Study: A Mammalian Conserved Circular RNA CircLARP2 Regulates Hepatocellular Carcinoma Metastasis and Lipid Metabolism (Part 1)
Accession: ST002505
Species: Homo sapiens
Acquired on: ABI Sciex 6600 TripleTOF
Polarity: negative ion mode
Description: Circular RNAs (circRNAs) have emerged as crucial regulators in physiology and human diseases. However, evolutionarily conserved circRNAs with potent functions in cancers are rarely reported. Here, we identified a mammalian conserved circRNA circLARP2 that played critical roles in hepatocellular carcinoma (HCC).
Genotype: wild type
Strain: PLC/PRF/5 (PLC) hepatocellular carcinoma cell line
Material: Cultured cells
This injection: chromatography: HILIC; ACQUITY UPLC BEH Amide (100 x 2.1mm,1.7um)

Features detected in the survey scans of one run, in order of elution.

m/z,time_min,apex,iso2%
1749.693,13.48,1.1e5,-
736.648,13.48,1.0e5,-
1783.696,13.48,1.0e5,-
1447.732,13.48,9.8e4,-
1332.740,13.50,6.5e5,28
848.621,13.50,2.9e5,-
875.691,13.50,1.6e5,-
893.672,13.50,1.5e5,-
890.699,13.50,1.4e5,-
1286.736,13.50,1.4e5,-
664.627,13.51,1.0e6,13
1238.756,13.51,6.3e5,62
1384.761,13.51,5.9e5,30
727.624,13.51,5.5e5,-
784.670,13.51,4.8e5,-
778.621,13.51,3.5e5,-
1378.745,13.51,3.1e5,40
1270.767,13.51,3.1e5,47
1385.887,13.51,2.4e5,-
1400.727,13.51,2.2e5,39
786.642,13.51,1.5e5,-
754.658,13.51,1.5e5,-
1254.739,13.51,9.5e4,-
1322.720,13.51,9.5e4,-
896.679,13.53,1.2e6,-
700.605,13.53,5.4e5,41
914.650,13.53,5.2e5,15
898.662,13.53,2.4e5,-
1306.742,13.53,1.9e5,54
1452.749,13.53,1.8e5,-
1338.753,13.53,1.8e5,-
1446.729,13.53,1.0e5,-
792.544,13.53,9.4e4,-
1374.731,13.53,9.3e4,-
746.595,13.55,1.0e6,13
922.698,13.55,5.6e5,-
722.633,13.55,4.5e5,15
1016.736,13.55,3.6e5,-
760.515,13.55,3.3e5,-
792.584,13.55,2.6e5,-
717.618,13.55,1.9e5,-
787.646,13.55,1.3e5,-
872.569,13.55,1.2e5,-
962.690,13.57,4.4e5,-
812.621,13.57,3.4e5,-
638.613,13.57,2.0e5,-
982.637,13.57,1.7e5,-
964.662,13.57,1.3e5,-
294.954,13.57,1.3e5,-
218.983,13.57,1.3e5,-
885.681,13.57,1.0e5,-
684.618,13.58,5.8e5,11
936.679,13.58,4.8e5,-
304.915,13.58,4.7e5,-
226.966,13.58,2.1e5,-
934.655,13.58,1.6e5,-
925.666,13.58,1.5e5,-
288.937,13.58,1.4e5,-
306.920,13.58,1.4e5,-
674.588,13.58,1.3e5,-
862.635,13.58,1.3e5,-
730.579,13.60,1.1e6,-
242.944,13.60,1.1e6,-
248.961,13.60,8.2e5,-
310.932,13.60,6.5e5,-
822.687,13.60,6.3e5,17
316.949,13.60,5.9e5,-
378.920,13.60,4.5e5,-
203.060,13.60,3.2e5,-
384.937,13.60,3.0e5,-
660.596,13.60,2.9e5,-
1006.745,13.60,2.3e5,-
798.566,13.60,2.3e5,-
446.907,13.60,1.9e5,-
452.925,13.60,1.8e5,-
440.890,13.60,1.3e5,-
514.895,13.60,1.2e5,-
238.932,13.60,1.1e5,-
1028.545,13.60,1.1e5,-
901.721,13.60,1.0e5,-
300.903,13.60,1.0e5,-
880.608,13.60,1.0e5,-
866.668,13.62,9.0e5,-
892.569,13.62,5.8e5,15
708.618,13.62,2.9e5,-
850.597,13.62,2.9e5,-
960.557,13.62,2.6e5,-
662.612,13.62,2.5e5,-
954.541,13.62,1.9e5,-
814.552,13.62,1.9e5,46
1004.666,13.62,1.3e5,-
1022.528,13.62,1.3e5,-
841.572,13.62,1.1e5,-
339.201,13.62,1.0e5,-
606.585,13.64,1.0e6,10
872.680,13.64,5.7e5,-
720.579,13.64,4.2e5,-
1397.895,13.64,3.3e5,37
786.605,13.64,3.2e5,-
886.553,13.64,2.7e5,-
873.713,13.64,1.7e5,-
325.185,13.64,1.4e5,-
734.499,13.64,1.4e5,-
1166.773,13.64,1.2e5,-
372.903,13.64,1.2e5,-
1465.880,13.64,1.1e5,-
698.588,13.64,1.1e5,-
766.571,13.64,9.9e4,-
789.552,13.64,9.4e4,-
840.559,13.64,9.3e4,-
882.540,13.64,9.2e4,-
1112.748,13.65,8.5e5,25
836.616,13.65,2.7e5,-
1180.734,13.65,2.3e5,-
1034.732,13.65,2.1e5,-
918.585,13.65,1.1e5,-
634.580,13.65,1.1e5,-
998.755,13.67,1.1e6,22
806.612,13.67,9.1e5,25
692.623,13.67,8.6e5,17
942.690,13.67,5.8e5,20
978.651,13.67,5.5e5,21
864.674,13.67,4.2e5,-
694.595,13.67,2.0e5,-
1191.787,13.67,1.7e5,-
1046.641,13.67,1.6e5,-
900.635,13.67,1.2e5,-
658.617,13.67,1.2e5,-
1554.270,13.67,1.1e5,-
994.618,13.67,1.1e5,-
233.931,13.67,9.4e4,-
704.623,13.69,1.1e6,13
682.599,13.69,4.5e5,-
636.596,13.69,3.6e5,-
956.660,13.69,3.4e5,31
891.691,13.69,2.4e5,39
1235.839,13.69,1.9e5,-
881.688,13.69,1.6e5,-
1165.771,13.69,1.6e5,-
721.614,13.69,1.5e5,-
1290.695,13.69,1.3e5,-
1351.887,13.69,1.1e5,-
646.617,13.69,1.1e5,-
1222.706,13.71,3.5e5,23
714.628,13.71,1.5e5,-
1050.664,13.71,1.3e5,-
884.681,13.71,1.1e5,-
847.697,13.72,8.7e5,16
1035.735,13.72,7.8e5,28
982.677,13.72,5.5e5,15
1170.689,13.72,4.9e5,31
1076.704,13.72,4.7e5,51
1108.713,13.72,3.0e5,-
1062.769,13.72,2.3e5,-
1216.692,13.72,2.0e5,-
1730.342,13.72,1.9e5,61
1238.674,13.72,1.8e5,-
1223.837,13.72,1.7e5,-
1117.663,13.72,1.6e5,-
1144.692,13.72,1.5e5,-
668.621,13.72,1.5e5,-
787.674,13.72,1.2e5,-
1056.695,13.72,1.1e5,-
1022.691,13.72,9.8e4,-
1040.726,13.74,9.6e5,20
231.932,13.74,9.3e5,-
1102.702,13.74,9.0e5,31
632.601,13.74,8.4e5,-
1148.703,13.74,7.4e5,26
953.698,13.74,6.6e5,21
862.657,13.74,4.0e5,-
293.177,13.74,3.4e5,-
1019.337,13.74,3.1e5,-
265.149,13.74,2.4e5,-
377.274,13.74,1.6e5,-
1070.709,13.74,1.6e5,-
732.588,13.74,1.5e5,-
1132.723,13.74,1.3e5,-
833.616,13.74,1.0e5,-
236.106,13.76,2.0e5,-
827.693,13.76,1.7e5,-
221.155,13.76,1.3e5,-
631.509,13.76,1.2e5,-
233.155,13.76,1.1e5,-
1057.758,13.76,1.1e5,-
1015.668,13.76,9.4e4,-
940.706,13.78,8.8e5,-
872.641,13.78,7.7e5,-
825.689,13.78,7.5e5,-
964.704,13.78,2.9e5,-
1149.811,13.78,1.7e5,-
1197.824,13.78,1.3e5,-
491.361,13.78,1.1e5,-
1729.382,13.80,2.6e5,-
1456.233,13.81,5.6e5,46
1754.415,13.81,3.0e5,-
1754.917,13.81,3.0e5,-
1700.403,13.81,2.4e5,-
217.740,13.81,9.8e4,-
1182.812,13.83,1.2e6,28
860.154,13.83,9.0e5,-
930.693,13.83,4.2e5,-
859.261,13.83,3.7e5,-
667.554,13.83,2.0e5,-
1136.810,13.83,1.9e5,-
1674.890,13.85,4.0e5,-
991.661,13.85,2.7e5,-
1704.375,13.85,1.8e5,-
1597.303,13.85,1.6e5,-
693.568,13.85,1.4e5,-
829.656,13.85,1.3e5,-
215.050,13.85,1.2e5,-
859.209,13.86,5.5e5,-
874.637,13.86,4.3e5,-
1004.621,13.86,2.9e5,-
938.688,13.86,2.1e5,-
1664.361,13.86,2.0e5,107
1730.384,13.86,1.9e5,-
876.685,13.88,7.0e5,16
973.675,13.88,3.9e5,43
1482.245,13.88,1.5e5,-
728.603,13.88,1.2e5,-
1758.360,13.88,1.1e5,-
903.719,13.90,1.4e5,-
728.644,13.92,5.5e5,14
826.684,13.92,4.7e5,-
943.658,13.92,4.4e5,51
1072.604,13.92,1.3e5,-
957.664,13.92,1.2e5,-
872.686,13.93,8.8e5,17
1057.640,13.93,6.6e5,24
917.653,13.93,6.2e5,47
1041.659,13.93,1.4e5,-
831.662,13.93,1.3e5,-
1733.355,13.93,1.2e5,-
256.956,13.95,2.1e5,-
634.615,13.95,1.8e5,-
834.661,13.95,1.7e5,-
1180.798,13.95,1.1e5,-
844.609,13.95,9.6e4,-
233.931,13.95,9.6e4,-
1063.657,13.97,9.2e5,20
1262.801,13.97,3.7e5,26
1125.627,13.97,3.3e5,-
1148.807,13.97,2.5e5,-
1011.642,13.97,2.1e5,-
1193.616,13.97,1.9e5,-
1053.627,13.97,1.9e5,39
987.643,13.97,1.7e5,-
1079.631,13.97,1.5e5,-
716.527,13.97,1.3e5,-
670.594,13.97,1.3e5,-
1330.788,13.97,1.2e5,-
1121.615,13.97,1.1e5,-
778.615,13.97,1.1e5,-
831.600,13.97,9.9e4,-
654.606,13.99,9.5e5,10
1131.645,13.99,3.4e5,-
985.641,13.99,3.3e5,-
954.702,13.99,1.5e5,-
608.600,13.99,1.2e5,-
624.596,14.00,1.7e5,-
1199.631,14.00,1.3e5,-
1057.747,14.00,1.1e5,-
644.578,14.00,1.0e5,-
238.932,14.00,1.0e5,-
1021.687,14.00,9.9e4,-
230.956,14.00,9.9e4,-
300.903,14.00,9.2e4,-
242.944,14.02,1.1e6,-
844.689,14.02,2.8e5,-
446.907,14.02,2.0e5,-
452.924,14.02,1.7e5,-
288.937,14.02,1.4e5,-
372.903,14.02,1.3e5,-
1046.776,14.02,1.2e5,-
306.920,14.02,1.2e5,-
802.561,14.02,1.1e5,-
910.695,14.02,1.1e5,-
294.954,14.02,1.1e5,-
872.568,14.02,1.1e5,-
508.877,14.02,9.6e4,-
248.961,14.04,8.5e5,-
310.932,14.04,6.8e5,-
316.949,14.04,6.2e5,-
304.915,14.04,4.7e5,-
894.624,14.04,4.5e5,15
384.937,14.04,3.3e5,-
832.610,14.04,1.8e5,-
1575.305,14.04,1.7e5,-
962.613,14.04,1.6e5,-
952.745,14.04,1.6e5,-
734.633,14.04,1.6e5,-
514.894,14.04,1.2e5,-
264.935,14.04,1.2e5,-
440.890,14.04,1.1e5,-
781.511,14.04,1.0e5,-
774.605,14.04,1.0e5,-
730.577,14.04,1.0e5,-
673.483,14.04,9.7e4,-
582.882,14.04,9.3e4,-
736.649,14.06,1.2e6,14
774.530,14.06,6.2e5,-
1100.747,14.06,4.7e5,24
692.275,14.06,4.5e5,-
378.920,14.06,4.4e5,-
692.942,14.06,4.2e5,-
771.644,14.06,4.1e5,-
1507.319,14.06,3.6e5,47
1168.736,14.06,1.7e5,-
762.584,14.06,1.2e5,-
343.996,14.06,9.5e4,-
217.112,14.06,9.1e4,-
950.695,14.07,7.7e5,-
986.754,14.07,6.8e5,18
1330.217,14.07,5.7e5,73
791.540,14.07,5.1e5,15
731.632,14.07,4.6e5,12
984.746,14.07,4.3e5,-
876.650,14.07,3.8e5,-
390.376,14.07,3.0e5,-
1018.683,14.07,2.4e5,-
726.542,14.07,1.9e5,-
822.579,14.07,1.9e5,-
226.966,14.07,1.9e5,-
1408.233,14.07,1.8e5,-
218.982,14.07,1.2e5,-
1410.239,14.07,1.0e5,-
836.701,14.09,8.7e5,17
806.600,14.09,8.3e5,21
974.754,14.09,7.1e5,21
1088.748,14.09,6.4e5,-
1411.910,14.09,4.6e5,52
828.598,14.09,3.0e5,-
693.289,14.09,3.0e5,-
692.978,14.09,2.0e5,-
1156.736,14.09,1.7e5,-
788.546,14.09,1.5e5,-
754.658,14.09,1.2e5,-
744.590,14.09,1.1e5,-
1475.260,14.09,9.3e4,-
1010.765,14.11,2.2e5,-
1304.202,14.11,2.1e5,-
1479.894,14.11,2.1e5,-
722.633,14.11,1.6e5,-
796.627,14.11,1.4e5,-
401.079,14.11,1.1e5,-
687.601,14.11,9.4e4,-
650.611,14.12,1.1e6,13
1314.229,14.12,6.5e5,42
868.608,14.12,4.4e5,-
918.623,14.12,4.3e5,-
1504.314,14.12,4.0e5,84
1305.206,14.12,2.8e5,-
705.618,14.14,2.7e5,-
680.623,14.16,9.6e5,22
1478.298,14.16,5.7e5,66
780.585,14.16,5.5e5,-
1288.216,14.16,3.4e5,52
1686.399,14.16,2.2e5,-
1662.339,14.16,2.0e5,-
364.360,14.16,1.9e5,-
765.523,14.16,1.4e5,-
217.738,14.16,1.2e5,-
491.361,14.16,1.1e5,-
909.661,14.16,9.9e4,-
1622.378,14.18,9.2e5,70
748.512,14.18,5.1e5,-
770.611,14.18,4.0e5,-
711.637,14.18,3.6e5,-
916.651,14.18,1.7e5,-
1726.343,14.18,1.4e5,-
700.532,14.18,1.1e5,-
1736.371,14.19,1.1e6,59
940.651,14.19,7.1e5,22
986.650,14.19,7.0e5,-
857.155,14.19,4.9e5,-
1054.638,14.19,2.8e5,-
696.615,14.19,2.8e5,-
938.599,14.19,2.5e5,-
878.669,14.19,2.4e5,-
1023.594,14.19,1.7e5,-
735.633,14.19,1.4e5,-
220.147,14.19,1.3e5,-
724.648,14.19,1.2e5,-
895.703,14.20,4.9e5,-
970.671,14.20,4.9e5,23
1658.353,14.20,2.9e5,80
1685.395,14.20,2.1e5,-
914.648,14.22,3.7e5,-
955.607,14.22,3.5e5,-
663.538,14.22,3.0e5,-
1008.637,14.22,2.9e5,-
728.643,14.22,2.5e5,-
672.633,14.22,2.0e5,-
978.756,14.22,1.8e5,-
1076.620,14.22,1.8e5,-
982.637,14.22,1.6e5,-
708.612,14.22,1.3e5,-
245.984,14.22,9.4e4,-
